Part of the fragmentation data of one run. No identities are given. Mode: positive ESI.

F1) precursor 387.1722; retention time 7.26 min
| m/z | rel. int. |
|---|---|
| 48.0272 | 118 |
| 119.0785 | 416 |
| 151.1059 | 114 |
| 152.0383 | 114 |
| 156.9748 | 119 |
| 159.9574 | 119 |
| 166.0505 | 122 |
| 175.0050 | 999 |
| 176.0072 | 129 |
| 295.1210 | 121 |
| 321.2025 | 110 |
| 331.1123 | 326 |
| 331.9418 | 122 |
| 332.1177 | 172 |

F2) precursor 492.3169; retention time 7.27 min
| m/z | rel. int. |
|---|---|
| 150.9335 | 145 |
| 155.0022 | 191 |
| 184.0697 | 199 |
| 208.2060 | 134 |
| 320.3142 | 999 |
| 321.1947 | 154 |
| 321.3159 | 199 |
| 331.1187 | 229 |
| 332.1172 | 139 |
| 338.3204 | 759 |
| 355.1966 | 188 |
| 404.0767 | 135 |
| 418.2907 | 191 |
| 474.3127 | 167 |

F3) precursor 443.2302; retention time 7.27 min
| m/z | rel. int. |
|---|---|
| 101.0557 | 42 |
| 147.0698 | 38 |
| 175.0053 | 689 |
| 176.0087 | 48 |
| 227.0348 | 96 |
| 228.0387 | 38 |
| 231.0649 | 194 |
| 275.0527 | 155 |
| 283.0930 | 42 |
| 331.1122 | 999 |
| 332.1171 | 173 |
| 387.1725 | 205 |
| 388.1718 | 46 |
| 441.2105 | 30 |

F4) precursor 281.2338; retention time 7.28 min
| m/z | rel. int. |
|---|---|
| 97.0934 | 146 |
| 112.0836 | 88 |
| 125.0903 | 93 |
| 149.0157 | 999 |
| 150.0180 | 211 |
| 151.0361 | 112 |
| 174.8945 | 141 |
| 192.9547 | 100 |
| 212.9581 | 94 |
| 227.1063 | 109 |
| 242.0247 | 94 |
| 253.8202 | 111 |
| 255.1615 | 90 |
| 279.2320 | 130 |

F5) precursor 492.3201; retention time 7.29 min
| m/z | rel. int. |
|---|---|
| 151.1338 | 158 |
| 152.0467 | 144 |
| 184.0684 | 347 |
| 220.0476 | 152 |
| 249.2114 | 144 |
| 252.9374 | 169 |
| 265.9676 | 142 |
| 320.3161 | 999 |
| 321.2468 | 185 |
| 321.3221 | 362 |
| 332.0673 | 144 |
| 332.1202 | 154 |
| 337.1883 | 208 |
| 338.3284 | 228 |

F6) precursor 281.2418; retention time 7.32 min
| m/z | rel. int. |
|---|---|
| 64.9634 | 104 |
| 97.0661 | 116 |
| 105.0651 | 102 |
| 107.0834 | 155 |
| 109.0975 | 176 |
| 133.0949 | 112 |
| 135.1183 | 109 |
| 149.0200 | 999 |
| 149.1360 | 180 |
| 150.0228 | 225 |
| 153.1265 | 111 |
| 154.9348 | 106 |
| 228.2285 | 124 |
| 267.1110 | 143 |

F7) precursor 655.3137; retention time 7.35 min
| m/z | rel. int. |
|---|---|
| 181.0248 | 566 |
| 184.0738 | 494 |
| 185.0780 | 209 |
| 227.0425 | 239 |
| 283.1122 | 438 |
| 313.1187 | 801 |
| 314.1213 | 179 |
| 369.1794 | 999 |
| 487.1253 | 506 |
| 543.1854 | 979 |
| 544.1885 | 357 |
| 599.2529 | 833 |
| 600.2509 | 403 |
| 655.3101 | 426 |

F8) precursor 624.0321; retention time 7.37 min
| m/z | rel. int. |
|---|---|
| 184.0721 | 41 |
| 393.9691 | 32 |
| 413.9762 | 22 |
| 415.9714 | 20 |
| 455.9868 | 24 |
| 475.9914 | 30 |
| 477.9877 | 52 |
| 540.0038 | 129 |
| 558.0139 | 41 |
| 622.0284 | 999 |
| 624.0327 | 29 |

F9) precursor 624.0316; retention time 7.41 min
| m/z | rel. int. |
|---|---|
| 184.0719 | 52 |
| 331.9514 | 23 |
| 393.9695 | 30 |
| 455.9861 | 20 |
| 475.9921 | 26 |
| 477.9879 | 54 |
| 540.0034 | 131 |
| 558.0145 | 39 |
| 622.0283 | 999 |
| 624.0345 | 22 |

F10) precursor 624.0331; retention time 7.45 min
| m/z | rel. int. |
|---|---|
| 184.0724 | 46 |
| 393.9689 | 31 |
| 415.9714 | 21 |
| 455.9844 | 24 |
| 475.9934 | 30 |
| 477.9879 | 46 |
| 540.0048 | 121 |
| 558.0151 | 39 |
| 622.0284 | 999 |
| 624.0335 | 23 |

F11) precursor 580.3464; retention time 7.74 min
| m/z | rel. int. |
|---|---|
| 98.9809 | 98 |
| 106.0466 | 41 |
| 109.0962 | 78 |
| 123.1131 | 51 |
| 149.1248 | 46 |
| 155.0060 | 215 |
| 173.0174 | 164 |
| 224.9801 | 37 |
| 321.3064 | 148 |
| 395.3419 | 999 |
| 396.3459 | 303 |
| 397.3470 | 36 |
| 408.3356 | 115 |
| 475.3015 | 49 |

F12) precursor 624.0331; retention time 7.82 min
| m/z | rel. int. |
|---|---|
| 393.9699 | 39 |
| 413.9755 | 22 |
| 415.9713 | 22 |
| 455.9852 | 25 |
| 475.9917 | 32 |
| 477.9877 | 58 |
| 540.0042 | 127 |
| 558.0134 | 52 |
| 622.0280 | 999 |
| 624.0298 | 26 |

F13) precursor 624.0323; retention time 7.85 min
| m/z | rel. int. |
|---|---|
| 331.9517 | 22 |
| 393.9694 | 31 |
| 413.9750 | 20 |
| 455.9853 | 28 |
| 475.9914 | 39 |
| 477.9871 | 53 |
| 540.0052 | 124 |
| 541.0076 | 24 |
| 558.0163 | 46 |
| 622.0284 | 999 |
| 624.0308 | 29 |

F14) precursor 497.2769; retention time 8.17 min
| m/z | rel. int. |
|---|---|
| 104.1028 | 202 |
| 133.0855 | 115 |
| 140.1175 | 122 |
| 177.1077 | 109 |
| 184.0714 | 528 |
| 239.1541 | 117 |
| 255.1348 | 112 |
| 308.1020 | 110 |
| 345.1435 | 129 |
| 355.1564 | 114 |
| 441.2140 | 346 |
| 442.2222 | 184 |
| 443.2150 | 110 |
| 497.2774 | 999 |

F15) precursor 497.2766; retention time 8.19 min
| m/z | rel. int. |
|---|---|
| 125.0003 | 125 |
| 139.0044 | 108 |
| 166.0620 | 103 |
| 173.1283 | 99 |
| 184.0714 | 232 |
| 185.0734 | 139 |
| 196.0515 | 106 |
| 222.0730 | 121 |
| 237.8540 | 102 |
| 359.1760 | 106 |
| 418.9441 | 111 |
| 441.2137 | 235 |
| 478.3322 | 135 |
| 497.2760 | 999 |

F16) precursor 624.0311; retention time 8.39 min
| m/z | rel. int. |
|---|---|
| 331.9542 | 22 |
| 393.9692 | 33 |
| 415.9706 | 21 |
| 455.9885 | 25 |
| 475.9930 | 33 |
| 477.9882 | 54 |
| 540.0052 | 110 |
| 541.0074 | 23 |
| 558.0145 | 35 |
| 622.0283 | 999 |
| 624.0358 | 27 |

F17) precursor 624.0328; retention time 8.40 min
| m/z | rel. int. |
|---|---|
| 331.9537 | 20 |
| 351.9609 | 21 |
| 393.9695 | 44 |
| 413.9762 | 22 |
| 415.9715 | 21 |
| 455.9872 | 33 |
| 475.9914 | 29 |
| 477.9864 | 60 |
| 540.0043 | 125 |
| 541.0060 | 20 |
| 558.0154 | 44 |
| 622.0284 | 999 |
| 624.0316 | 26 |

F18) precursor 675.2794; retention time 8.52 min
| m/z | rel. int. |
|---|---|
| 120.0934 | 30 |
| 125.0030 | 34 |
| 129.0531 | 34 |
| 135.1182 | 33 |
| 184.0724 | 563 |
| 193.1539 | 35 |
| 289.0958 | 33 |
| 337.3086 | 50 |
| 351.2459 | 47 |
| 361.2010 | 46 |
| 409.1703 | 125 |
| 471.1315 | 50 |
| 501.0818 | 31 |
| 675.2790 | 999 |

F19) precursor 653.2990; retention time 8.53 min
| m/z | rel. int. |
|---|---|
| 181.0246 | 536 |
| 184.0721 | 461 |
| 283.1088 | 294 |
| 313.1176 | 581 |
| 327.2301 | 242 |
| 337.3060 | 999 |
| 351.2527 | 213 |
| 367.1675 | 494 |
| 369.1809 | 668 |
| 370.1839 | 187 |
| 541.1749 | 263 |
| 597.2342 | 502 |
| 598.2380 | 206 |
| 653.2960 | 895 |

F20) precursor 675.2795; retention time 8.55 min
| m/z | rel. int. |
|---|---|
| 184.0721 | 230 |
| 193.0904 | 72 |
| 243.9444 | 67 |
| 321.2363 | 114 |
| 349.2687 | 102 |
| 351.2533 | 80 |
| 367.1941 | 222 |
| 368.1995 | 96 |
| 369.1856 | 141 |
| 373.2113 | 74 |
| 584.8854 | 72 |
| 673.2679 | 127 |
| 673.3358 | 74 |
| 675.2784 | 999 |

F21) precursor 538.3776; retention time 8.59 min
| m/z | rel. int. |
|---|---|
| 142.0240 | 21 |
| 155.0060 | 49 |
| 173.0168 | 21 |
| 216.0610 | 53 |
| 366.3654 | 134 |
| 367.3685 | 57 |
| 397.3600 | 999 |
| 398.3638 | 244 |
| 399.3654 | 62 |
| 477.3309 | 25 |

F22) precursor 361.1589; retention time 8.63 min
| m/z | rel. int. |
|---|---|
| 130.9958 | 703 |
| 140.9823 | 630 |
| 148.9835 | 628 |
| 154.9948 | 688 |
| 156.9742 | 555 |
| 156.9889 | 530 |
| 164.9915 | 766 |
| 174.9860 | 511 |
| 179.0058 | 520 |
| 185.0043 | 999 |
| 191.0026 | 599 |
| 191.0307 | 701 |
| 211.0230 | 745 |
| 223.0205 | 549 |

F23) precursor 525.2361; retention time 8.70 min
| m/z | rel. int. |
|---|---|
| 93.0713 | 34 |
| 96.0772 | 32 |
| 119.0847 | 33 |
| 155.0110 | 30 |
| 172.1071 | 34 |
| 184.0726 | 178 |
| 193.1621 | 49 |
| 339.2807 | 38 |
| 341.3052 | 107 |
| 342.3033 | 39 |
| 361.1452 | 35 |
| 391.1585 | 79 |
| 485.2722 | 40 |
| 525.2357 | 999 |

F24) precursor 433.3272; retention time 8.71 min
| m/z | rel. int. |
|---|---|
| 109.1055 | 173 |
| 133.1589 | 138 |
| 139.1142 | 133 |
| 153.0060 | 166 |
| 158.9591 | 131 |
| 169.0283 | 238 |
| 213.1185 | 146 |
| 216.0887 | 144 |
| 283.0842 | 219 |
| 303.2123 | 153 |
| 319.2157 | 208 |
| 337.2079 | 175 |
| 348.0077 | 144 |
| 433.3242 | 999 |

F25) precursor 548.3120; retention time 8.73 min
| m/z | rel. int. |
|---|---|
| 119.0843 | 134 |
| 133.0637 | 266 |
| 171.1148 | 194 |
| 175.0143 | 183 |
| 227.0435 | 146 |
| 231.0744 | 116 |
| 257.0562 | 248 |
| 283.1062 | 186 |
| 313.1210 | 999 |
| 314.1258 | 248 |
| 369.1771 | 214 |
| 447.1896 | 506 |
| 503.2536 | 240 |
| 504.2489 | 127 |

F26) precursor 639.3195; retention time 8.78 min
| m/z | rel. int. |
|---|---|
| 146.9256 | 137 |
| 147.0201 | 161 |
| 231.0714 | 146 |
| 262.9701 | 136 |
| 300.2823 | 137 |
| 335.1776 | 145 |
| 353.1888 | 633 |
| 371.1994 | 150 |
| 377.0956 | 189 |
| 397.1709 | 141 |
| 527.1808 | 143 |
| 583.2588 | 630 |
| 584.2675 | 185 |
| 639.3165 | 999 |

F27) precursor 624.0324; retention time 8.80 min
| m/z | rel. int. |
|---|---|
| 351.9578 | 20 |
| 393.9685 | 47 |
| 413.9766 | 23 |
| 415.9711 | 25 |
| 455.9873 | 28 |
| 475.9917 | 39 |
| 477.9878 | 56 |
| 540.0046 | 145 |
| 541.0092 | 21 |
| 558.0153 | 47 |
| 622.0287 | 999 |
| 624.0336 | 24 |

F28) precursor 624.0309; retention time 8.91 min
| m/z | rel. int. |
|---|---|
| 331.9526 | 22 |
| 393.9703 | 36 |
| 415.9717 | 22 |
| 455.9842 | 25 |
| 475.9924 | 44 |
| 477.9876 | 59 |
| 540.0046 | 124 |
| 558.0145 | 38 |
| 622.0284 | 999 |
| 624.0304 | 23 |

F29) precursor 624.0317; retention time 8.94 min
| m/z | rel. int. |
|---|---|
| 351.9599 | 21 |
| 393.9682 | 41 |
| 413.9753 | 24 |
| 455.9860 | 29 |
| 475.9920 | 28 |
| 477.9880 | 58 |
| 540.0047 | 130 |
| 558.0145 | 36 |
| 622.0284 | 999 |
| 624.0312 | 29 |

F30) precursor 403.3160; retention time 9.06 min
| m/z | rel. int. |
|---|---|
| 105.0677 | 124 |
| 117.9579 | 134 |
| 119.9526 | 203 |
| 123.9616 | 157 |
| 153.9837 | 130 |
| 171.1176 | 125 |
| 214.0452 | 163 |
| 215.0293 | 124 |
| 229.9263 | 115 |
| 283.2566 | 130 |
| 303.7733 | 143 |
| 360.3108 | 117 |
| 397.9664 | 185 |
| 403.3184 | 999 |

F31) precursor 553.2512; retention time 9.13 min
| m/z | rel. int. |
|---|---|
| 243.0867 | 48 |
| 272.9607 | 30 |
| 295.1857 | 69 |
| 313.2087 | 42 |
| 331.2074 | 53 |
| 369.3284 | 31 |
| 380.3886 | 38 |
| 381.3908 | 42 |
| 411.3780 | 247 |
| 412.3802 | 76 |
| 413.3783 | 42 |
| 419.1793 | 92 |
| 497.2549 | 46 |
| 553.2513 | 999 |

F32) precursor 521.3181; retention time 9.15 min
| m/z | rel. int. |
|---|---|
| 95.0333 | 52 |
| 105.0651 | 52 |
| 112.9969 | 58 |
| 167.0124 | 58 |
| 168.0957 | 57 |
| 184.0714 | 151 |
| 207.0270 | 50 |
| 259.1306 | 57 |
| 264.2659 | 54 |
| 266.0981 | 56 |
| 338.8741 | 51 |
| 420.6894 | 56 |
| 463.3248 | 61 |
| 521.3191 | 999 |

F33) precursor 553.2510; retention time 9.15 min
| m/z | rel. int. |
|---|---|
| 169.0273 | 25 |
| 172.9890 | 25 |
| 181.0789 | 26 |
| 226.0411 | 25 |
| 275.2580 | 27 |
| 369.3360 | 44 |
| 411.1224 | 31 |
| 411.3778 | 86 |
| 412.3820 | 61 |
| 419.1794 | 36 |
| 420.1860 | 44 |
| 425.2312 | 27 |
| 551.6421 | 27 |
| 553.2517 | 999 |

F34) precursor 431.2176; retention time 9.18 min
| m/z | rel. int. |
|---|---|
| 135.0820 | 184 |
| 135.9249 | 105 |
| 173.0105 | 100 |
| 191.0984 | 100 |
| 250.2592 | 99 |
| 329.2410 | 119 |
| 331.1844 | 96 |
| 346.1769 | 100 |
| 347.1851 | 97 |
| 355.1827 | 136 |
| 384.2092 | 107 |
| 388.2407 | 102 |
| 393.2085 | 119 |
| 431.2172 | 999 |

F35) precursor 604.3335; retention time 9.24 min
| m/z | rel. int. |
|---|---|
| 169.0102 | 158 |
| 186.9989 | 152 |
| 197.0214 | 152 |
| 213.0452 | 154 |
| 248.8963 | 184 |
| 264.2655 | 253 |
| 287.0546 | 204 |
| 288.0591 | 149 |
| 327.2304 | 198 |
| 327.2891 | 156 |
| 341.3012 | 172 |
| 368.1372 | 156 |
| 400.1991 | 149 |
| 604.3319 | 999 |

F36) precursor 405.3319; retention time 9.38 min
| m/z | rel. int. |
|---|---|
| 138.1409 | 80 |
| 140.9658 | 89 |
| 145.0999 | 81 |
| 150.0890 | 83 |
| 191.0214 | 84 |
| 192.1357 | 99 |
| 210.0276 | 81 |
| 221.1713 | 103 |
| 243.0353 | 77 |
| 250.1776 | 207 |
| 321.2067 | 182 |
| 339.2200 | 251 |
| 364.2721 | 77 |
| 405.3318 | 999 |

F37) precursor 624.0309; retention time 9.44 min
| m/z | rel. int. |
|---|---|
| 331.9541 | 25 |
| 393.9697 | 43 |
| 413.9754 | 27 |
| 415.9704 | 24 |
| 455.9860 | 34 |
| 475.9916 | 36 |
| 477.9885 | 68 |
| 540.0048 | 145 |
| 558.0150 | 42 |
| 622.0282 | 999 |
| 624.0299 | 22 |

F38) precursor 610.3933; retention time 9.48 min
| m/z | rel. int. |
|---|---|
| 88.0402 | 37 |
| 98.9814 | 151 |
| 155.0063 | 202 |
| 173.0174 | 125 |
| 196.0644 | 39 |
| 260.0460 | 42 |
| 266.1720 | 35 |
| 371.2217 | 36 |
| 392.3836 | 37 |
| 425.3888 | 999 |
| 426.3918 | 255 |
| 427.3948 | 80 |
| 438.3853 | 108 |
| 439.3853 | 87 |

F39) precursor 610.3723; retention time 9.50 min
| m/z | rel. int. |
|---|---|
| 98.9772 | 43 |
| 111.1144 | 37 |
| 137.1231 | 33 |
| 155.0010 | 152 |
| 173.0113 | 253 |
| 173.0430 | 34 |
| 260.0425 | 67 |
| 351.3426 | 38 |
| 425.3733 | 999 |
| 426.3762 | 420 |
| 427.3768 | 86 |
| 438.3701 | 157 |
| 439.3718 | 55 |
| 505.3300 | 64 |

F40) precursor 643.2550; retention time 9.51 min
| m/z | rel. int. |
|---|---|
| 169.0267 | 27 |
| 183.0411 | 25 |
| 219.0027 | 28 |
| 219.1607 | 37 |
| 256.0805 | 26 |
| 300.2673 | 29 |
| 301.1191 | 27 |
| 341.0525 | 25 |
| 361.6545 | 31 |
| 368.7159 | 28 |
| 375.1441 | 28 |
| 392.1496 | 27 |
| 623.2772 | 35 |
| 643.2536 | 999 |

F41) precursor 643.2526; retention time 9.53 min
| m/z | rel. int. |
|---|---|
| 149.1054 | 30 |
| 184.0618 | 33 |
| 242.0244 | 25 |
| 296.2399 | 22 |
| 300.2736 | 36 |
| 371.1382 | 22 |
| 391.1439 | 24 |
| 506.1194 | 24 |
| 542.8781 | 21 |
| 622.2740 | 37 |
| 623.2750 | 33 |
| 633.4489 | 22 |
| 641.3863 | 30 |
| 643.2522 | 999 |

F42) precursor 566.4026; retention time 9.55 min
| m/z | rel. int. |
|---|---|
| 98.9799 | 56 |
| 109.0976 | 40 |
| 139.1465 | 31 |
| 142.0227 | 33 |
| 155.0051 | 40 |
| 173.0142 | 46 |
| 351.3463 | 34 |
| 394.3915 | 162 |
| 395.3918 | 32 |
| 425.3870 | 999 |
| 426.3905 | 340 |
| 427.3921 | 87 |
| 478.3145 | 31 |
| 549.3915 | 31 |

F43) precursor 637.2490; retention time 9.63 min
| m/z | rel. int. |
|---|---|
| 147.1031 | 101 |
| 239.0255 | 59 |
| 336.9937 | 377 |
| 337.9986 | 52 |
| 393.0519 | 421 |
| 394.0562 | 71 |
| 449.1091 | 35 |
| 469.0747 | 53 |
| 525.1328 | 353 |
| 526.1356 | 98 |
| 581.1901 | 999 |
| 582.1936 | 303 |
| 583.1987 | 72 |
| 637.2495 | 374 |

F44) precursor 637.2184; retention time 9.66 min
| m/z | rel. int. |
|---|---|
| 147.0956 | 81 |
| 239.0133 | 68 |
| 295.0677 | 29 |
| 336.9774 | 395 |
| 337.9793 | 46 |
| 393.0321 | 397 |
| 394.0350 | 59 |
| 469.0528 | 81 |
| 525.1070 | 412 |
| 526.1096 | 92 |
| 581.1625 | 999 |
| 582.1650 | 286 |
| 583.1667 | 46 |
| 637.2172 | 230 |

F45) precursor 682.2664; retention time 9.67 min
| m/z | rel. int. |
|---|---|
| 239.0147 | 55 |
| 336.9755 | 131 |
| 337.9789 | 78 |
| 393.0319 | 225 |
| 394.0355 | 115 |
| 525.1073 | 97 |
| 526.1100 | 259 |
| 527.1126 | 87 |
| 581.1592 | 429 |
| 582.1644 | 999 |
| 583.1669 | 280 |
| 637.2136 | 261 |
| 638.2193 | 525 |
| 639.2248 | 223 |

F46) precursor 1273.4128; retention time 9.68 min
| m/z | rel. int. |
|---|---|
| 525.1006 | 34 |
| 581.1559 | 311 |
| 582.1584 | 90 |
| 637.2108 | 999 |
| 638.2133 | 299 |
| 639.2142 | 61 |

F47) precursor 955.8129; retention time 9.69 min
| m/z | rel. int. |
|---|---|
| 336.9724 | 33 |
| 393.0262 | 58 |
| 525.1003 | 110 |
| 526.1024 | 22 |
| 581.1558 | 636 |
| 582.1586 | 223 |
| 583.1604 | 48 |
| 637.2103 | 999 |
| 638.2129 | 349 |
| 639.2145 | 76 |

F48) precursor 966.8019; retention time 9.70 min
| m/z | rel. int. |
|---|---|
| 336.9731 | 49 |
| 393.0275 | 56 |
| 469.0455 | 23 |
| 525.0997 | 106 |
| 526.1033 | 27 |
| 581.1561 | 641 |
| 582.1589 | 179 |
| 583.1609 | 59 |
| 637.2093 | 986 |
| 638.2120 | 411 |
| 639.2182 | 79 |
| 659.1882 | 999 |
| 660.1907 | 375 |
| 661.1904 | 104 |

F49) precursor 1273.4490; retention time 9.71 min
| m/z | rel. int. |
|---|---|
| 393.0395 | 23 |
| 525.1154 | 33 |
| 581.1718 | 399 |
| 582.1742 | 134 |
| 583.1780 | 29 |
| 637.2276 | 999 |
| 638.2311 | 360 |
| 639.2312 | 71 |

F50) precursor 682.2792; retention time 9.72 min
| m/z | rel. int. |
|---|---|
| 147.0966 | 99 |
| 336.9827 | 150 |
| 337.9845 | 90 |
| 393.0388 | 247 |
| 394.0401 | 114 |
| 525.1151 | 168 |
| 526.1205 | 236 |
| 527.1226 | 83 |
| 581.1716 | 425 |
| 582.1741 | 999 |
| 583.1786 | 354 |
| 637.2265 | 183 |
| 638.2302 | 470 |
| 639.2322 | 153 |

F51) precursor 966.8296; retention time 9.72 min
| m/z | rel. int. |
|---|---|
| 393.0373 | 83 |
| 525.1157 | 70 |
| 526.1141 | 92 |
| 581.1719 | 432 |
| 582.1738 | 191 |
| 583.1772 | 92 |
| 637.2270 | 999 |
| 638.2291 | 347 |
| 639.2339 | 71 |
| 640.2354 | 65 |
| 659.2070 | 757 |
| 660.2066 | 364 |
| 661.2113 | 151 |
| 662.2170 | 49 |

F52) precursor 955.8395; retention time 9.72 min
| m/z | rel. int. |
|---|---|
| 173.0005 | 38 |
| 239.0116 | 40 |
| 321.1998 | 130 |
| 336.9792 | 74 |
| 393.0373 | 135 |
| 525.1187 | 146 |
| 526.1170 | 44 |
| 581.1700 | 999 |
| 582.1724 | 305 |
| 583.1727 | 108 |
| 637.2255 | 800 |
| 638.2299 | 415 |
| 639.2344 | 69 |
| 659.2058 | 61 |

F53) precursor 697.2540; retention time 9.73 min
| m/z | rel. int. |
|---|---|
| 147.0982 | 34 |
| 336.9818 | 29 |
| 393.0359 | 58 |
| 525.1170 | 69 |
| 581.1725 | 197 |
| 582.1746 | 72 |
| 637.2268 | 131 |
| 638.2329 | 56 |
| 659.2072 | 999 |
| 660.2095 | 275 |
| 677.2103 | 23 |

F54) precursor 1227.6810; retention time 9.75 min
| m/z | rel. int. |
|---|---|
| 144.0553 | 115 |
| 168.0582 | 79 |
| 186.0617 | 161 |
| 204.0732 | 707 |
| 264.2513 | 508 |
| 265.2517 | 133 |
| 282.2593 | 122 |
| 502.4644 | 120 |
| 520.4739 | 999 |
| 521.4789 | 407 |
| 522.4793 | 87 |
| 682.5186 | 110 |
| 844.5620 | 77 |
| 1006.5969 | 140 |

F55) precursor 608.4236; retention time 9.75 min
| m/z | rel. int. |
|---|---|
| 104.0994 | 165 |
| 119.0751 | 97 |
| 146.0911 | 100 |
| 158.0633 | 105 |
| 173.0066 | 110 |
| 184.0065 | 97 |
| 184.0599 | 999 |
| 185.0648 | 143 |
| 295.1793 | 105 |
| 425.3717 | 625 |
| 426.3773 | 109 |
| 439.3778 | 110 |
| 605.4424 | 104 |
| 608.4193 | 234 |

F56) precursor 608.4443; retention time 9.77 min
| m/z | rel. int. |
|---|---|
| 104.1057 | 154 |
| 150.0968 | 110 |
| 169.9781 | 101 |
| 184.0674 | 999 |
| 185.0675 | 175 |
| 258.0991 | 136 |
| 268.0015 | 98 |
| 312.2131 | 97 |
| 349.2184 | 96 |
| 363.2681 | 116 |
| 425.3879 | 320 |
| 426.3857 | 123 |
| 426.4266 | 124 |
| 608.4407 | 243 |

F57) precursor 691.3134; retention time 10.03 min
| m/z | rel. int. |
|---|---|
| 137.1010 | 46 |
| 166.1282 | 44 |
| 184.0751 | 89 |
| 186.0730 | 46 |
| 189.0048 | 57 |
| 257.9717 | 44 |
| 361.3002 | 43 |
| 393.2979 | 43 |
| 439.0470 | 44 |
| 518.2054 | 44 |
| 544.4117 | 44 |
| 579.1785 | 53 |
| 593.4882 | 48 |
| 691.3104 | 999 |

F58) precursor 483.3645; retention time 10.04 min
| m/z | rel. int. |
|---|---|
| 92.9735 | 142 |
| 104.1082 | 114 |
| 120.9641 | 100 |
| 184.0719 | 100 |
| 197.9432 | 100 |
| 200.9132 | 123 |
| 245.0446 | 104 |
| 252.9772 | 109 |
| 340.1945 | 98 |
| 344.1620 | 107 |
| 429.4124 | 100 |
| 434.1749 | 151 |
| 441.3404 | 230 |
| 483.3638 | 999 |

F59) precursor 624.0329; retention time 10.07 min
| m/z | rel. int. |
|---|---|
| 393.9700 | 31 |
| 413.9752 | 25 |
| 415.9695 | 25 |
| 455.9850 | 27 |
| 475.9908 | 35 |
| 477.9878 | 62 |
| 540.0049 | 126 |
| 541.0050 | 21 |
| 558.0145 | 53 |
| 622.0289 | 999 |
| 624.0328 | 26 |

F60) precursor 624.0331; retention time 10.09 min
| m/z | rel. int. |
|---|---|
| 393.9693 | 36 |
| 413.9742 | 26 |
| 415.9703 | 23 |
| 455.9865 | 34 |
| 475.9916 | 35 |
| 477.9878 | 62 |
| 540.0042 | 139 |
| 558.0143 | 40 |
| 622.0286 | 999 |
| 624.0339 | 26 |

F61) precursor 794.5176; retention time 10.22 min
| m/z | rel. int. |
|---|---|
| 107.0830 | 34 |
| 146.9799 | 112 |
| 179.1037 | 33 |
| 184.0701 | 999 |
| 185.0729 | 114 |
| 186.0739 | 82 |
| 606.5655 | 42 |
| 611.4552 | 916 |
| 612.4568 | 380 |
| 613.4645 | 139 |
| 735.4449 | 476 |
| 736.4458 | 119 |
| 737.4501 | 94 |
| 794.5168 | 179 |

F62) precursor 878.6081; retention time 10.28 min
| m/z | rel. int. |
|---|---|
| 184.0706 | 304 |
| 252.2623 | 170 |
| 264.2643 | 999 |
| 265.2669 | 295 |
| 266.2697 | 91 |
| 272.2562 | 145 |
| 282.2779 | 129 |
| 518.4861 | 472 |
| 519.4895 | 117 |
| 520.4996 | 116 |
| 536.4965 | 559 |
| 537.4971 | 230 |
| 689.6317 | 89 |
| 860.5991 | 167 |

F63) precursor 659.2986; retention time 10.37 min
| m/z | rel. int. |
|---|---|
| 139.9880 | 31 |
| 181.1162 | 27 |
| 184.0656 | 61 |
| 191.1742 | 27 |
| 204.0817 | 44 |
| 230.1471 | 37 |
| 263.9414 | 34 |
| 315.2747 | 29 |
| 341.1914 | 33 |
| 567.0381 | 28 |
| 639.4415 | 28 |
| 640.3415 | 28 |
| 651.2321 | 30 |
| 659.2982 | 999 |

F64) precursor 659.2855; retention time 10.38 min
| m/z | rel. int. |
|---|---|
| 109.0561 | 18 |
| 121.0628 | 22 |
| 165.0246 | 22 |
| 177.1543 | 19 |
| 184.0631 | 31 |
| 205.0996 | 18 |
| 264.2580 | 43 |
| 280.1837 | 20 |
| 298.1022 | 20 |
| 435.1932 | 19 |
| 479.7121 | 22 |
| 525.6569 | 20 |
| 639.3250 | 22 |
| 659.2864 | 999 |

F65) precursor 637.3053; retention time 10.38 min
| m/z | rel. int. |
|---|---|
| 147.1073 | 172 |
| 165.0209 | 479 |
| 239.0712 | 248 |
| 241.0497 | 139 |
| 264.2574 | 214 |
| 297.1075 | 266 |
| 300.2748 | 125 |
| 353.1693 | 999 |
| 354.1687 | 276 |
| 525.1824 | 208 |
| 547.5177 | 129 |
| 581.2450 | 810 |
| 582.2474 | 257 |
| 637.3019 | 697 |

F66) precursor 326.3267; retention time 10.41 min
| m/z | rel. int. |
|---|---|
| 101.0559 | 80 |
| 103.0741 | 106 |
| 144.9911 | 88 |
| 156.1258 | 97 |
| 157.9592 | 83 |
| 192.8716 | 93 |
| 200.0577 | 77 |
| 204.9939 | 79 |
| 217.8718 | 91 |
| 230.8540 | 115 |
| 256.2530 | 603 |
| 257.2531 | 116 |
| 285.2638 | 128 |
| 326.3275 | 999 |

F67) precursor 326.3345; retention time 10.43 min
| m/z | rel. int. |
|---|---|
| 141.0811 | 113 |
| 147.9532 | 113 |
| 153.1283 | 113 |
| 158.1499 | 111 |
| 199.1660 | 111 |
| 215.8828 | 162 |
| 230.8574 | 171 |
| 233.8979 | 117 |
| 255.8795 | 113 |
| 256.2550 | 597 |
| 257.2607 | 191 |
| 257.8866 | 113 |
| 285.2719 | 264 |
| 326.3335 | 999 |

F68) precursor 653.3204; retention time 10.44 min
| m/z | rel. int. |
|---|---|
| 161.0354 | 99 |
| 184.0672 | 102 |
| 195.1302 | 66 |
| 227.0744 | 56 |
| 241.0883 | 55 |
| 274.8154 | 55 |
| 339.2761 | 55 |
| 353.1817 | 82 |
| 367.1983 | 68 |
| 504.3473 | 57 |
| 597.2608 | 172 |
| 598.2586 | 113 |
| 637.3113 | 59 |
| 653.3212 | 999 |

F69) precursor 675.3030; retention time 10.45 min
| m/z | rel. int. |
|---|---|
| 184.0661 | 104 |
| 225.1092 | 71 |
| 311.2404 | 92 |
| 313.1687 | 72 |
| 367.1977 | 77 |
| 369.3205 | 77 |
| 407.1852 | 88 |
| 448.7203 | 77 |
| 505.1556 | 76 |
| 520.6412 | 93 |
| 549.1276 | 68 |
| 560.4720 | 70 |
| 673.4830 | 131 |
| 675.3022 | 999 |

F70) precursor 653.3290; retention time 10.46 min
| m/z | rel. int. |
|---|---|
| 165.0883 | 82 |
| 184.0712 | 136 |
| 225.0664 | 113 |
| 227.0810 | 116 |
| 255.0741 | 110 |
| 282.2774 | 126 |
| 300.2865 | 100 |
| 353.1839 | 109 |
| 354.2001 | 80 |
| 367.1939 | 144 |
| 447.1742 | 98 |
| 597.2700 | 188 |
| 651.3360 | 110 |
| 653.3304 | 999 |

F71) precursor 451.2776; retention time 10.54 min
| m/z | rel. int. |
|---|---|
| 97.1003 | 100 |
| 107.0836 | 158 |
| 135.0804 | 98 |
| 137.0978 | 87 |
| 184.0762 | 96 |
| 191.0066 | 109 |
| 191.0313 | 136 |
| 236.2337 | 151 |
| 264.2671 | 157 |
| 313.2697 | 96 |
| 323.2225 | 112 |
| 351.7312 | 102 |
| 420.2569 | 111 |
| 451.2756 | 999 |

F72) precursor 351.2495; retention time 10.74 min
| m/z | rel. int. |
|---|---|
| 104.1056 | 39 |
| 109.1014 | 38 |
| 124.9995 | 243 |
| 126.0037 | 38 |
| 166.0663 | 43 |
| 184.0731 | 999 |
| 185.0768 | 78 |
| 186.0703 | 38 |
| 242.0232 | 30 |
| 246.1692 | 30 |
| 256.2625 | 72 |
| 264.2675 | 790 |
| 265.2714 | 183 |
| 265.3066 | 33 |

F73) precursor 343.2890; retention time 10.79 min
| m/z | rel. int. |
|---|---|
| 99.0154 | 47 |
| 105.0343 | 49 |
| 109.1047 | 51 |
| 124.9998 | 363 |
| 125.0285 | 48 |
| 143.1568 | 48 |
| 166.0614 | 82 |
| 184.0756 | 999 |
| 185.0755 | 174 |
| 208.2106 | 47 |
| 262.9021 | 51 |
| 264.2698 | 729 |
| 265.2732 | 251 |
| 266.2769 | 90 |

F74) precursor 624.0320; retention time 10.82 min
| m/z | rel. int. |
|---|---|
| 393.9699 | 50 |
| 415.9712 | 23 |
| 455.9863 | 30 |
| 475.9921 | 33 |
| 477.9877 | 46 |
| 540.0053 | 140 |
| 558.0176 | 41 |
| 622.0284 | 999 |

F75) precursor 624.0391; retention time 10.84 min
| m/z | rel. int. |
|---|---|
| 331.9563 | 23 |
| 393.9741 | 39 |
| 413.9804 | 26 |
| 415.9773 | 24 |
| 455.9917 | 34 |
| 475.9971 | 32 |
| 477.9933 | 57 |
| 540.0104 | 132 |
| 558.0206 | 43 |
| 622.0355 | 999 |
| 624.0384 | 24 |

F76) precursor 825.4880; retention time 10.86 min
| m/z | rel. int. |
|---|---|
| 104.1086 | 74 |
| 184.0739 | 421 |
| 185.0789 | 60 |
| 206.0569 | 65 |
| 289.9957 | 54 |
| 303.9856 | 103 |
| 305.9837 | 999 |
| 306.9847 | 246 |
| 307.9895 | 72 |
| 648.4780 | 49 |
| 648.4987 | 89 |
| 707.5590 | 48 |
| 806.5704 | 57 |
| 825.4857 | 253 |

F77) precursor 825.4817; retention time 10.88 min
| m/z | rel. int. |
|---|---|
| 104.1065 | 101 |
| 184.0723 | 745 |
| 206.0589 | 127 |
| 232.9227 | 71 |
| 264.2655 | 66 |
| 291.9825 | 139 |
| 303.9825 | 76 |
| 305.9802 | 999 |
| 306.9775 | 229 |
| 307.9853 | 99 |
| 535.5339 | 76 |
| 540.4764 | 68 |
| 648.4745 | 85 |
| 825.4777 | 255 |

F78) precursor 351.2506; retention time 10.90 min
| m/z | rel. int. |
|---|---|
| 96.0813 | 23 |
| 98.9830 | 33 |
| 124.9983 | 225 |
| 166.0612 | 23 |
| 184.0723 | 999 |
| 185.0764 | 73 |
| 256.2610 | 55 |
| 264.2675 | 750 |
| 265.2715 | 135 |

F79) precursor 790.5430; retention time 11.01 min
| m/z | rel. int. |
|---|---|
| 164.0070 | 84 |
| 184.0709 | 999 |
| 185.0748 | 102 |
| 247.2393 | 82 |
| 284.1496 | 80 |
| 379.2773 | 97 |
| 392.1875 | 139 |
| 491.3699 | 235 |
| 533.4136 | 116 |
| 603.5356 | 145 |
| 605.5427 | 455 |
| 605.8174 | 81 |
| 606.5504 | 212 |
| 607.5476 | 194 |

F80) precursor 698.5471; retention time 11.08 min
| m/z | rel. int. |
|---|---|
| 105.0321 | 84 |
| 108.0006 | 93 |
| 140.0645 | 80 |
| 168.0640 | 85 |
| 179.0642 | 92 |
| 184.0710 | 999 |
| 184.7963 | 85 |
| 185.0856 | 109 |
| 252.2588 | 87 |
| 264.2641 | 455 |
| 282.2727 | 81 |
| 384.1081 | 83 |
| 562.4328 | 91 |
| 622.0240 | 83 |

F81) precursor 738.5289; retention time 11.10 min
| m/z | rel. int. |
|---|---|
| 149.0939 | 41 |
| 184.0702 | 251 |
| 197.9613 | 49 |
| 244.0539 | 49 |
| 292.0746 | 44 |
| 355.1900 | 41 |
| 433.1678 | 41 |
| 484.3142 | 39 |
| 597.4698 | 47 |
| 599.4818 | 60 |
| 619.4871 | 41 |
| 672.4007 | 44 |
| 735.4660 | 42 |
| 738.5300 | 999 |

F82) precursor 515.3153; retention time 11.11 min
| m/z | rel. int. |
|---|---|
| 193.0392 | 69 |
| 197.0332 | 121 |
| 253.0918 | 89 |
| 291.0739 | 271 |
| 292.0856 | 85 |
| 297.9538 | 75 |
| 347.1330 | 721 |
| 348.1369 | 154 |
| 385.2028 | 92 |
| 403.1939 | 999 |
| 404.1959 | 437 |
| 459.2530 | 255 |
| 460.2587 | 76 |
| 515.3163 | 101 |

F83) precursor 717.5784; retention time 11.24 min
| m/z | rel. int. |
|---|---|
| 184.0710 | 999 |
| 185.0740 | 55 |
| 220.9767 | 51 |
| 252.2647 | 119 |
| 253.2679 | 67 |
| 264.2640 | 531 |
| 265.2720 | 85 |
| 282.2721 | 132 |
| 328.2261 | 52 |
| 339.2859 | 63 |
| 413.2567 | 62 |
| 518.4850 | 172 |
| 536.4969 | 96 |
| 537.5056 | 104 |

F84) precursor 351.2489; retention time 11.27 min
| m/z | rel. int. |
|---|---|
| 98.9835 | 93 |
| 104.1068 | 129 |
| 113.0495 | 61 |
| 124.9991 | 310 |
| 126.0071 | 48 |
| 152.1420 | 50 |
| 184.0730 | 999 |
| 185.0799 | 166 |
| 204.0333 | 54 |
| 264.2682 | 159 |
| 265.2777 | 160 |
| 271.7740 | 57 |
| 337.2390 | 49 |
| 349.1828 | 104 |

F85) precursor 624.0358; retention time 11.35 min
| m/z | rel. int. |
|---|---|
| 331.9539 | 24 |
| 351.9602 | 22 |
| 393.9717 | 37 |
| 413.9765 | 25 |
| 415.9749 | 25 |
| 455.9890 | 24 |
| 475.9951 | 38 |
| 477.9912 | 58 |
| 540.0075 | 136 |
| 558.0176 | 47 |
| 622.0320 | 999 |
| 624.0356 | 33 |

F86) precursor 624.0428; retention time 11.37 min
| m/z | rel. int. |
|---|---|
| 351.9657 | 22 |
| 393.9761 | 36 |
| 413.9829 | 30 |
| 415.9775 | 24 |
| 455.9939 | 28 |
| 476.0003 | 32 |
| 477.9953 | 60 |
| 540.0145 | 119 |
| 541.0155 | 24 |
| 558.0233 | 46 |
| 622.0385 | 999 |
| 624.0388 | 38 |

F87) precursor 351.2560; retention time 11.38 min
| m/z | rel. int. |
|---|---|
| 98.9869 | 83 |
| 104.1118 | 87 |
| 125.0003 | 213 |
| 126.0044 | 101 |
| 164.9313 | 89 |
| 170.9944 | 92 |
| 184.0749 | 999 |
| 208.0393 | 90 |
| 230.1399 | 123 |
| 264.2358 | 85 |
| 264.2687 | 292 |
| 284.2989 | 226 |
| 349.3568 | 83 |
| 351.2521 | 93 |

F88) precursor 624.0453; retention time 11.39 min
| m/z | rel. int. |
|---|---|
| 331.9586 | 20 |
| 393.9778 | 35 |
| 413.9833 | 23 |
| 455.9954 | 21 |
| 476.0010 | 40 |
| 477.9971 | 59 |
| 540.0156 | 119 |
| 558.0261 | 41 |
| 622.0415 | 999 |
| 624.0451 | 24 |

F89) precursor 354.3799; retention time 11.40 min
| m/z | rel. int. |
|---|---|
| 125.0148 | 61 |
| 148.0892 | 72 |
| 177.0906 | 72 |
| 178.9764 | 64 |
| 184.0766 | 494 |
| 185.0836 | 64 |
| 230.1395 | 67 |
| 259.1787 | 64 |
| 264.2743 | 236 |
| 265.2693 | 61 |
| 266.2864 | 73 |
| 284.2984 | 531 |
| 285.3052 | 99 |
| 354.3773 | 999 |

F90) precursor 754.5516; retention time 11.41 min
| m/z | rel. int. |
|---|---|
| 146.9830 | 154 |
| 164.0474 | 88 |
| 184.0760 | 999 |
| 185.0811 | 85 |
| 197.1091 | 68 |
| 211.2205 | 68 |
| 301.1038 | 69 |
| 335.2642 | 80 |
| 337.2771 | 115 |
| 547.4822 | 128 |
| 548.4933 | 76 |
| 569.4678 | 141 |
| 693.4617 | 187 |
| 694.4607 | 77 |

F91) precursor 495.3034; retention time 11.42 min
| m/z | rel. int. |
|---|---|
| 157.1039 | 95 |
| 183.0341 | 104 |
| 184.0733 | 150 |
| 211.0218 | 97 |
| 312.9494 | 95 |
| 314.1629 | 110 |
| 362.2905 | 92 |
| 364.8754 | 95 |
| 370.6812 | 90 |
| 439.9304 | 104 |
| 443.0629 | 101 |
| 492.2618 | 90 |
| 492.3104 | 92 |
| 495.3016 | 999 |

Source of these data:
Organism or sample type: Homo sapiens
Acquired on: maXis
Run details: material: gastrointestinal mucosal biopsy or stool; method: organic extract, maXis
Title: Human dataset
